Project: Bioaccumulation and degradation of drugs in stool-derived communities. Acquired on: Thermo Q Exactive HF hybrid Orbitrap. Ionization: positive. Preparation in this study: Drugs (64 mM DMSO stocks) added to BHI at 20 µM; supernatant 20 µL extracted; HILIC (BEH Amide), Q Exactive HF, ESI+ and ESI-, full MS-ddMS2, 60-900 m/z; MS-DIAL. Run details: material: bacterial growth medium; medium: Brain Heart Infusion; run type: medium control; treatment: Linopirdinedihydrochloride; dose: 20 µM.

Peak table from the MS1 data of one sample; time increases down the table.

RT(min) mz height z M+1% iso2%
2.82 531.277 8.4e5 - - -
2.82 131.034 8.1e5 - - -
2.82 70.029 7.9e5 - - -
2.82 74.024 7.1e5 - - -
2.82 171.076 6.7e5 - - -
2.82 504.230 6.1e5 - - -
2.82 458.297 5.4e5 - - -
2.82 446.298 5.4e5 - - -
2.82 448.182 4.9e5 - - -
2.82 388.219 4.4e5 - - -
2.83 188.176 4.1e6 - - -
2.83 359.240 3.5e6 1 21 -
2.83 389.251 3.3e6 1 22 -
2.83 201.087 2.2e6 - - -
2.83 343.172 1.9e6 - - -
2.83 678.320 1.7e6 1 50 -
2.83 402.271 1.4e6 - - -
2.83 162.076 1.3e6 - - -
2.83 393.225 1.2e6 - - -
2.83 371.240 9.9e5 - - -
2.83 189.087 9.8e5 - - -
2.83 419.177 9.3e5 - - -
2.83 599.856 8.4e5 - - -
2.83 365.218 8.0e5 - - -
2.83 417.198 7.6e5 - - -
2.83 509.272 7.3e5 - - -
2.83 483.257 6.3e5 - - -
2.83 324.663 6.1e5 - - -
2.83 367.172 5.3e5 - - -
2.83 377.221 5.2e5 - - -
2.83 610.332 4.6e5 - - -
2.83 551.292 4.5e5 - - -
2.83 627.322 3.4e5 - - -
2.84 159.076 4.1e6 1 8 -
2.84 301.151 3.3e6 - - -
2.84 282.118 2.9e6 1 14 -
2.84 238.155 2.8e6 - - -
2.84 566.293 2.1e6 - - -
2.84 283.650 1.9e6 2 32 -
2.84 364.153 1.7e6 - - -
